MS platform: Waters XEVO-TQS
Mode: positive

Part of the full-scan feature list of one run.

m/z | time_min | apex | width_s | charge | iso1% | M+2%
263.649 | 7.32 | 3.3e6 | 10 | - | - | -
111.829 | 7.36 | 3.6e6 | 18 | - | - | -
278.882 | 7.36 | 3.5e6 | 47 | - | - | -
194.012 | 7.36 | 3.4e6 | 47 | - | - | -
112.085 | 7.36 | 3.1e6 | 35 | - | - | -
202.972 | 7.39 | 3.8e6 | 41 | - | - | -
216.285 | 7.39 | 3.6e6 | 16 | - | - | -
102.228 | 7.39 | 3.5e6 | 41 | - | - | -
94.484 | 7.39 | 3.3e6 | 18 | - | - | -
117.205 | 7.43 | 4.2e6 | 92 | - | - | -
194.076 | 7.43 | 3.4e6 | 22 | - | - | -
173.658 | 7.43 | 3.0e6 | 29 | - | - | -
215.389 | 7.46 | 3.3e6 | 59 | - | - | -
98.580 | 7.49 | 3.2e6 | 27 | - | - | -
292.899 | 7.49 | 3.1e6 | 33 | - | - | -
198.108 | 7.49 | 2.9e6 | 20 | - | - | -
130.518 | 7.56 | 3.5e6 | 22 | - | - | -
159.257 | 7.56 | 3.2e6 | 10 | - | - | -
202.716 | 7.56 | 2.8e6 | 16 | - | - | -
149.656 | 7.60 | 2.9e6 | 14 | - | - | -
322.406 | 7.63 | 4.1e6 | 47 | - | - | -
149.592 | 7.63 | 3.8e6 | 20 | - | - | -
149.912 | 7.63 | 3.2e6 | 27 | - | - | -
174.106 | 7.63 | 2.8e6 | 12 | - | - | -
111.637 | 7.63 | 2.8e6 | 18 | - | - | -
263.649 | 7.66 | 4.3e6 | 14 | - | - | -
218.525 | 7.66 | 4.0e6 | 20 | - | - | -
283.299 | 7.66 | 2.8e6 | 27 | - | - | -
60.433 | 7.73 | 3.9e6 | 22 | - | - | -
99.092 | 7.73 | 3.7e6 | 96 | - | - | -
111.829 | 7.73 | 3.7e6 | 10 | - | - | -
162.265 | 7.77 | 3.8e6 | 49 | - | - | -
264.673 | 7.77 | 3.4e6 | 16 | - | - | -
263.521 | 7.77 | 3.3e6 | 14 | - | - | -
194.140 | 7.77 | 3.0e6 | 43 | - | - | -
194.076 | 7.77 | 3.0e6 | 31 | - | - | -
116.501 | 7.80 | 4.1e6 | 120 | - | - | -
193.371 | 7.80 | 3.1e6 | 18 | - | - | -
150.104 | 7.80 | 3.0e6 | 22 | - | - | -
263.585 | 7.80 | 2.8e6 | 20 | - | - | -
94.484 | 7.83 | 3.4e6 | 27 | - | - | -
194.844 | 7.83 | 3.3e6 | 24 | - | - | -
179.034 | 7.83 | 3.3e6 | 29 | - | - | -
193.884 | 7.83 | 3.2e6 | 27 | - | - | -
193.820 | 7.83 | 3.2e6 | 24 | - | - | -
219.358 | 7.83 | 3.0e6 | 20 | - | - | -
101.588 | 7.83 | 2.8e6 | 14 | - | - | -
131.094 | 7.83 | 2.8e6 | 18 | - | - | -
130.966 | 7.87 | 4.0e6 | 104 | - | - | -
130.582 | 7.87 | 3.6e6 | 45 | - | - | -
203.036 | 7.87 | 3.5e6 | 20 | - | - | -
158.233 | 7.87 | 3.1e6 | 31 | - | - | -
215.389 | 7.87 | 2.9e6 | 14 | - | - | -
216.285 | 7.90 | 3.5e6 | 16 | - | - | -
275.170 | 7.94 | 2.8e6 | 14 | - | - | -
58.449 | 7.97 | 4.5e6 | 43 | - | - | -
99.988 | 7.97 | 3.4e6 | 35 | - | - | -
101.524 | 7.97 | 2.9e6 | 12 | - | - | -
196.252 | 8.00 | 3.7e6 | 22 | - | - | -
202.844 | 8.00 | 3.1e6 | 41 | - | - | -
150.232 | 8.00 | 3.0e6 | 16 | - | - | -
199.068 | 8.00 | 3.0e6 | 18 | - | - | -
102.164 | 8.04 | 5.1e6 | 165 | - | - | -
283.299 | 8.04 | 5.1e6 | 45 | - | - | -
122.326 | 8.04 | 4.9e6 | 86 | - | - | -
322.406 | 8.04 | 4.9e6 | 39 | - | - | -
173.914 | 8.04 | 3.5e6 | 16 | - | - | -
199.004 | 8.04 | 3.1e6 | 12 | - | - | -
190.491 | 8.07 | 4.1e6 | 27 | - | - | -
264.033 | 8.07 | 4.1e6 | 73 | - | - | -
178.906 | 8.07 | 3.4e6 | 27 | - | - | -
177.306 | 8.07 | 3.2e6 | 12 | - | - | -
292.899 | 8.07 | 3.1e6 | 18 | - | - | -
98.580 | 8.07 | 3.0e6 | 92 | - | - | -
140.311 | 8.14 | 3.1e6 | 43 | - | - | -
130.838 | 8.21 | 4.2e6 | 116 | - | - | -
98.772 | 8.21 | 2.9e6 | 16 | - | - | -
108.821 | 8.31 | 3.9e6 | 24 | - | - | -
197.404 | 8.31 | 3.0e6 | 14 | - | - | -
194.012 | 8.31 | 2.9e6 | 22 | - | - | -
109.205 | 8.34 | 3.3e6 | 16 | - | - | -
108.885 | 8.34 | 3.0e6 | 22 | - | - | -
161.561 | 8.38 | 5.2e6 | 65 | - | - | -
131.094 | 8.38 | 3.7e6 | 22 | - | - | -
178.970 | 8.38 | 3.4e6 | 12 | - | - | -
109.013 | 8.38 | 3.2e6 | 14 | - | - | -
108.693 | 8.41 | 4.1e6 | 18 | - | - | -
197.340 | 8.41 | 3.2e6 | 35 | - | - | -
190.427 | 8.41 | 3.2e6 | 31 | - | - | -
58.449 | 8.45 | 4.3e6 | 73 | - | - | -
197.468 | 8.45 | 3.8e6 | 37 | - | - | -
111.573 | 8.45 | 3.2e6 | 16 | - | - | -
99.220 | 8.45 | 2.9e6 | 20 | - | - | -
108.757 | 8.45 | 2.8e6 | 14 | - | - | -
101.460 | 8.45 | 2.8e6 | 12 | - | - | -
101.652 | 8.48 | 4.1e6 | 35 | - | - | -
193.307 | 8.48 | 3.9e6 | 37 | - | - | -
111.765 | 8.48 | 3.4e6 | 53 | - | - | -
94.484 | 8.48 | 3.2e6 | 84 | - | - | -
199.068 | 8.48 | 3.1e6 | 22 | - | - | -
